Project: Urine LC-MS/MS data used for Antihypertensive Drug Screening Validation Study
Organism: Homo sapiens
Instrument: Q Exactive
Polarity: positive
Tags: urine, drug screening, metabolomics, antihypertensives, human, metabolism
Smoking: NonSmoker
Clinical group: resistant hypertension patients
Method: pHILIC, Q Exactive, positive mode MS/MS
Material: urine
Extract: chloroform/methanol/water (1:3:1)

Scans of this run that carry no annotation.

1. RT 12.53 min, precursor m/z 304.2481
>40%: m/z 69.0701, 111.1165
10-40%: m/z 55.0544, 199.1684
<10%: m/z 53.0025, 83.0859

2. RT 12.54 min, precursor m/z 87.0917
>40%: m/z 70.0651
10-40%: m/z 53.0391, 87.0912
<10%: m/z 58.0651

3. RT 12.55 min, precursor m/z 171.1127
>40%: m/z 125.1078, 171.1136
10-40%: m/z 57.0574, 72.0446, 108.0805
<10%: m/z 55.0543, 72.0805, 83.0851, 84.0445, 84.0810, 89.0708, 100.1125, 111.0920, 113.1069

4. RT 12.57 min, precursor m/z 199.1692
>40%: m/z 69.0700, 111.1164
10-40%: m/z 55.0544
<10%: m/z 53.0024, 57.0701, 83.0852, 158.1550

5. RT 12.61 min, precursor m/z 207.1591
>40%: m/z 89.0596
10-40%: m/z 55.0543, 57.0702, 101.0955, 133.0859
<10%: m/z 107.0605, 107.0699, 124.0868, 145.1223, 151.0977, 165.1151

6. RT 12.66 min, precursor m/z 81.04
>40%: m/z 54.0343
10-40%: m/z 53.9977

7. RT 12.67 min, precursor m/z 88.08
>40%: m/z 70.0651
<10%: m/z 53.0389, 71.0492, 71.0686

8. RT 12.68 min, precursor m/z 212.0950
>40%: m/z 212.0960
10-40%: m/z 58.0653, 72.0807, 123.0111
<10%: m/z 53.0023, 59.0494, 70.0650, 88.0636, 88.0755, 90.0915, 110.8459, 141.0211, 168.0685

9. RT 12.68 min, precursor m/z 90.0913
>40%: m/z 72.0806, 90.0913
10-40%: m/z 70.0651
<10%: m/z 57.0574, 73.0840

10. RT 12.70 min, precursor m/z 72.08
>40%: m/z 72.0811
10-40%: m/z 55.0547, 57.0574
<10%: m/z 53.0023, 53.0389, 53.9973, 56.0498, 69.9405

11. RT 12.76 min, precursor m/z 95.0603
>40%: m/z 53.9979, 54.0344, 95.0602
<10%: m/z 58.9703, 64.9230, 68.0497

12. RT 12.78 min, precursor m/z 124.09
>40%: m/z 124.0870
10-40%: m/z 83.0600
<10%: m/z 56.9040, 96.0443, 119.0104

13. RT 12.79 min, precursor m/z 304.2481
>40%: m/z 69.0701, 111.1165
10-40%: m/z 55.0545, 199.1686
<10%: m/z 53.0025, 164.9301

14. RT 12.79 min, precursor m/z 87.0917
>40%: m/z 70.0650
10-40%: m/z 53.0390, 87.0920
<10%: m/z 58.0656

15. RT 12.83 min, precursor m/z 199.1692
>40%: m/z 69.0700, 111.1164
10-40%: m/z 55.0544
<10%: m/z 53.0023, 83.0851, 181.0711

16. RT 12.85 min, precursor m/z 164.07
>40%: m/z 100.0241, 118.0348
10-40%: m/z 123.0404
<10%: m/z 74.1061, 82.0138, 129.1518, 141.0513

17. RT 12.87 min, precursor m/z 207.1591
>40%: m/z 89.0593
10-40%: m/z 55.0547, 57.0700, 151.0959
<10%: m/z 53.0027, 83.0851, 101.0964, 110.9134, 119.9792, 124.0867, 127.9628, 133.0859, 143.0294, 165.1131

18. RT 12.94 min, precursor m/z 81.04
>40%: m/z 54.0343
10-40%: m/z 53.9977
<10%: m/z 58.9497, 70.0238, 70.8786

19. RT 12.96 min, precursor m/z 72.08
>40%: m/z 72.0811
10-40%: m/z 55.0548, 57.0575
<10%: m/z 53.0389, 56.0498

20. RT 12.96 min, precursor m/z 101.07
>40%: m/z 59.0607
10-40%: m/z 60.0448
<10%: m/z 101.0714

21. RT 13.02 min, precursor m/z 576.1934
>40%: m/z 234.0777
10-40%: m/z 144.9932, 267.1713, 365.1044, 576.1888
<10%: m/z 112.0729, 118.0608, 199.1694, 212.0961, 268.1722, 325.1109, 343.1228, 366.1050, 388.1846

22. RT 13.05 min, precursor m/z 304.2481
>40%: m/z 69.0701, 111.1165
10-40%: m/z 199.1685
<10%: m/z 53.0025, 55.0544, 83.0852

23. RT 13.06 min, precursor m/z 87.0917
>40%: m/z 70.0651
10-40%: m/z 53.0390, 87.0920
<10%: m/z 58.0655

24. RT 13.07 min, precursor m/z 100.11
>40%: m/z 55.0544, 100.1126
10-40%: m/z 72.0805
<10%: m/z 83.0493, 83.0852

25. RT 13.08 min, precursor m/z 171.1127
>40%: m/z 125.1076, 171.1133
10-40%: m/z 72.0445, 108.0806
<10%: m/z 55.0547, 57.0574, 72.0811, 83.0852, 84.0810, 89.0708, 111.0921, 154.0868

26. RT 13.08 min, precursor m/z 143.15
>40%: m/z 72.0811, 100.1125
10-40%: m/z 55.0547

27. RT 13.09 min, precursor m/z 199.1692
>40%: m/z 69.0699, 111.1173
10-40%: m/z 53.0027, 55.0547
<10%: m/z 71.0493, 74.0965, 83.0852

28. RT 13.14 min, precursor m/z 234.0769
>40%: m/z 187.8829, 210.8996
10-40%: m/z 62.9294, 144.9928, 234.0775
<10%: m/z 112.0724, 155.0692, 169.8720, 173.0815, 197.8793, 217.1080

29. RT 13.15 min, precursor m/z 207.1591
>40%: m/z 57.0701, 89.0596
10-40%: m/z 55.0547, 133.0859
<10%: m/z 52.9193, 53.0027, 101.0964, 124.0867, 130.1361, 151.0959, 159.0377, 176.1319, 197.2236

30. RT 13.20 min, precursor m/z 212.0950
>40%: m/z 212.0960
10-40%: m/z 58.0653, 72.0806, 123.0109
<10%: m/z 53.0023, 59.0490, 70.0650, 88.0755, 90.0915, 168.0684

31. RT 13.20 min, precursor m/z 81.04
>40%: m/z 54.0340
10-40%: m/z 53.9977
<10%: m/z 51.0104

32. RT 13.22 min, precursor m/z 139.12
>40%: m/z 56.9652, 139.1233
10-40%: m/z 111.0920
<10%: m/z 70.0650, 98.0961

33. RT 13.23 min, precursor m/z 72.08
>40%: m/z 72.0811
10-40%: m/z 55.0548, 57.0575
<10%: m/z 56.0498

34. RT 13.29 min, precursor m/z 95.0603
>40%: m/z 53.9978, 95.0600
10-40%: m/z 54.0343
<10%: m/z 68.0497, 68.8971

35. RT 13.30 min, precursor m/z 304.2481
>40%: m/z 69.0701, 111.1165
10-40%: m/z 199.1686
<10%: m/z 53.0025, 55.0544, 83.0851

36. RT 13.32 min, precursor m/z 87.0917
>40%: m/z 70.0650
10-40%: m/z 53.0390, 87.0919
<10%: m/z 58.0655

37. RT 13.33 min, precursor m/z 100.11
>40%: m/z 55.0544, 100.1117
10-40%: m/z 72.0805, 83.0859
<10%: m/z 82.0646

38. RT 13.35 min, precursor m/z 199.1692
>40%: m/z 69.0701, 111.1166
10-40%: m/z 55.0545
<10%: m/z 53.0025, 57.0701, 181.0735

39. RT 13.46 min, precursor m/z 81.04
>40%: m/z 54.0343
10-40%: m/z 53.9977
<10%: m/z 64.8971

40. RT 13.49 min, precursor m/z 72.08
>40%: m/z 72.0810
10-40%: m/z 55.0547, 57.0574
<10%: m/z 53.0389, 56.0498

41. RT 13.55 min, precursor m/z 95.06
>40%: m/z 53.9978, 54.0343, 95.0600
10-40%: m/z 68.0497

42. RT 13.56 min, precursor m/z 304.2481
>40%: m/z 69.0701, 111.1165
10-40%: m/z 55.0544, 199.1686
<10%: m/z 53.0024, 83.0852

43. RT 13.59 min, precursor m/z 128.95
>40%: m/z 62.9820, 128.9528
10-40%: m/z 61.9740, 88.0762

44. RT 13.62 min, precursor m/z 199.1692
>40%: m/z 69.0701, 111.1165
10-40%: m/z 53.0025, 55.0545
<10%: m/z 74.0965, 158.1531, 181.0711

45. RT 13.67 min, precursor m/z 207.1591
>40%: m/z 89.0596
10-40%: m/z 55.0543, 57.0701, 101.0965
<10%: m/z 83.0852, 107.0699, 124.0868, 133.0860, 142.9014, 151.0960, 165.1132

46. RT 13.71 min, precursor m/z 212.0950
>40%: m/z 212.0960
10-40%: m/z 58.0653, 72.0807, 123.0111
<10%: m/z 53.0023, 59.0496, 70.0650, 88.0756, 90.0915, 168.0684

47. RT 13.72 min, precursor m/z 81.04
>40%: m/z 54.0343
10-40%: m/z 53.9977
<10%: m/z 61.9647

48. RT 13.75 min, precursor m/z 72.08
>40%: m/z 72.0810
10-40%: m/z 55.0548, 57.0575
<10%: m/z 53.0389, 56.0498, 65.9882

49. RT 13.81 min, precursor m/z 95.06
>40%: m/z 53.9978, 54.0344, 95.0599
<10%: m/z 54.0365, 68.0497

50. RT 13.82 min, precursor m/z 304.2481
>40%: m/z 69.0701, 111.1165
10-40%: m/z 55.0544, 199.1685
<10%: m/z 53.0025, 57.0701, 83.0851

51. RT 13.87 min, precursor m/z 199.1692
>40%: m/z 69.0701, 111.1165
10-40%: m/z 55.0544
<10%: m/z 53.0025

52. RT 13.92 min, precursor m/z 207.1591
>40%: m/z 89.0596
10-40%: m/z 57.0700, 101.0965, 151.0977
<10%: m/z 55.0547, 107.0709, 133.0859, 145.1223, 179.0999

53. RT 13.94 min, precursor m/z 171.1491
>40%: m/z 125.1076
10-40%: m/z 55.0547, 57.0574, 72.0445, 89.0712, 108.0805, 171.1493
<10%: m/z 72.0811, 83.0858, 84.0810, 100.1125, 111.0920, 113.1069

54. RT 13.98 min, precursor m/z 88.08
>40%: m/z 70.0650
10-40%: m/z 71.0685
<10%: m/z 53.0389, 71.0492

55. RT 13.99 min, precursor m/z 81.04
>40%: m/z 54.0343
10-40%: m/z 53.9977
<10%: m/z 62.9948

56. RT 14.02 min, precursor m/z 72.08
>40%: m/z 72.0810
10-40%: m/z 55.0547, 57.0574
<10%: m/z 53.0389, 56.0498

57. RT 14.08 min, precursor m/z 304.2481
>40%: m/z 69.0701, 111.1165
10-40%: m/z 55.0545, 199.1686
<10%: m/z 53.0024, 83.0851

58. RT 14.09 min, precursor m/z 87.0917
>40%: m/z 70.0650
10-40%: m/z 53.0390, 87.0920
<10%: m/z 58.0653

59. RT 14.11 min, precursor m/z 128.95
>40%: m/z 128.9528
10-40%: m/z 62.9820, 88.0754
<10%: m/z 90.1141, 119.8709, 125.0999

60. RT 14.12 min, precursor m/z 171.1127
>40%: m/z 125.1076, 171.1133
10-40%: m/z 55.0543, 72.0446, 89.0708, 108.0806, 111.0921
<10%: m/z 57.0574, 83.0852, 84.0810, 100.1126

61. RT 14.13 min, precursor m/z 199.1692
>40%: m/z 69.0701, 111.1165
10-40%: m/z 55.0544
<10%: m/z 53.0023, 57.0701, 83.0852

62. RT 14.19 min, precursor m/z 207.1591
>40%: m/z 89.0596
10-40%: m/z 57.0701, 101.0965, 133.0859
<10%: m/z 55.0543, 83.0851, 100.0242, 107.0699, 124.0868, 128.9557, 151.0959, 158.8116

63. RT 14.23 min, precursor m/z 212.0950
>40%: m/z 212.0959
10-40%: m/z 58.0653, 72.0807, 123.0110
<10%: m/z 53.0027, 59.0494, 70.0649, 88.0756, 90.0915, 141.0227, 168.0681

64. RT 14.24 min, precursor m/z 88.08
>40%: m/z 70.0650
10-40%: m/z 71.0685
<10%: m/z 53.0389, 71.0492

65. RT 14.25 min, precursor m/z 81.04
>40%: m/z 54.0343
10-40%: m/z 53.9978
<10%: m/z 51.9073

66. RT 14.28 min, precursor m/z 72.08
>40%: m/z 72.0810
10-40%: m/z 55.0547, 57.0574
<10%: m/z 53.0389, 56.0498

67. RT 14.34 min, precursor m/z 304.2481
>40%: m/z 69.0701, 111.1165
10-40%: m/z 55.0544, 199.1684
<10%: m/z 53.0025, 83.0852, 164.9198

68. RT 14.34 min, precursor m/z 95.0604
>40%: m/z 53.9978, 54.0344, 95.0601
<10%: m/z 55.9246, 73.9798

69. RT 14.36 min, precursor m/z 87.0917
>40%: m/z 70.0651
10-40%: m/z 53.0391, 87.0920
<10%: m/z 58.0652

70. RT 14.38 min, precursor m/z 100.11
>40%: m/z 55.0547, 100.1125
10-40%: m/z 72.0810
<10%: m/z 83.0851, 84.0145

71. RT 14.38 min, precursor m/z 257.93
>40%: m/z 213.0985
10-40%: m/z 123.0108, 142.9389, 212.0956
<10%: m/z 58.0655, 59.0687, 72.0804, 73.0839, 90.0912, 91.0947, 124.0146, 125.1077

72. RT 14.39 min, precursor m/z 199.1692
>40%: m/z 69.0701, 111.1165
10-40%: m/z 55.0544
<10%: m/z 53.0027, 57.0701, 83.0859

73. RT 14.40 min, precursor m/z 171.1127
>40%: m/z 125.1078, 171.1134
10-40%: m/z 72.0446, 89.0708, 108.0800
<10%: m/z 55.0543, 57.0574, 72.0811, 83.0859, 84.0803, 100.1116, 111.0921

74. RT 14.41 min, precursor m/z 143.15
>40%: m/z 72.0805, 100.1116
10-40%: m/z 55.0547
<10%: m/z 51.8967

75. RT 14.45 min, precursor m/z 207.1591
>40%: m/z 89.0596
10-40%: m/z 55.0543, 57.0702, 101.0964, 133.0859, 151.0977
<10%: m/z 83.0851, 86.0385, 86.0453, 107.0699, 165.1131

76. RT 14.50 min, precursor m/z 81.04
>40%: m/z 54.0343
10-40%: m/z 53.9977
<10%: m/z 52.0356

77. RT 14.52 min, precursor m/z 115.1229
>40%: m/z 72.0805
10-40%: m/z 55.0544, 74.0965
<10%: m/z 57.0575, 98.0960, 115.1234

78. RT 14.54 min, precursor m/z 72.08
>40%: m/z 72.0811
10-40%: m/z 55.0548, 57.0574
<10%: m/z 53.0389, 56.0498

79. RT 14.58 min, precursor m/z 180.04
>40%: m/z 56.9652
10-40%: m/z 97.9911, 116.0022
<10%: m/z 105.0334, 134.0124

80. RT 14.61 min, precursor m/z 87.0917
>40%: m/z 70.0650
10-40%: m/z 53.0390, 87.0920
<10%: m/z 58.0656

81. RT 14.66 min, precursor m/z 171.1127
>40%: m/z 125.1075, 171.1131
10-40%: m/z 57.0574, 72.0445, 89.0707, 111.0919
<10%: m/z 55.0547, 83.0851, 84.0810, 97.1038, 108.0805, 113.1069, 142.0865, 154.0867

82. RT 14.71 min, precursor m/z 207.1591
>40%: m/z 89.0595
10-40%: m/z 55.0547, 57.0701, 133.0859
<10%: m/z 59.0494, 97.9718, 101.0964, 107.0699, 151.0959, 207.1594

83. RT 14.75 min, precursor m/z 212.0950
>40%: m/z 212.0959
10-40%: m/z 58.0653, 72.0807, 123.0109
<10%: m/z 53.0023, 59.0496, 70.0649, 88.0755, 90.0914, 141.0226, 168.0684

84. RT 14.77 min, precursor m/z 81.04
>40%: m/z 54.0343
10-40%: m/z 53.9977

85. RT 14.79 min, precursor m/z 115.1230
>40%: m/z 72.0809
10-40%: m/z 55.0546, 74.0962
<10%: m/z 57.0578, 98.0966, 115.1233

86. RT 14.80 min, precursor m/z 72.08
>40%: m/z 72.0810
10-40%: m/z 55.0547, 57.0574
<10%: m/z 53.0389, 56.0498

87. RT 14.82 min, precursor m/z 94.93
>40%: m/z 53.9978, 54.0343
10-40%: m/z 68.0496, 94.9301
<10%: m/z 86.0392

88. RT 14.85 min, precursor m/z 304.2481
>40%: m/z 69.0701, 111.1165
10-40%: m/z 199.1684
<10%: m/z 53.0025, 55.0544, 83.0851

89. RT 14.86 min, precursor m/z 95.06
>40%: m/z 53.9977, 54.0340, 95.0601
10-40%: m/z 68.0497
<10%: m/z 64.8857

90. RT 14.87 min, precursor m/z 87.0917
>40%: m/z 70.0651
10-40%: m/z 53.0391, 87.0920
<10%: m/z 58.0652

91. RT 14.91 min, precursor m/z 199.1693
>40%: m/z 69.0700, 111.1164
10-40%: m/z 53.0024, 55.0545
<10%: m/z 57.0701, 74.0964
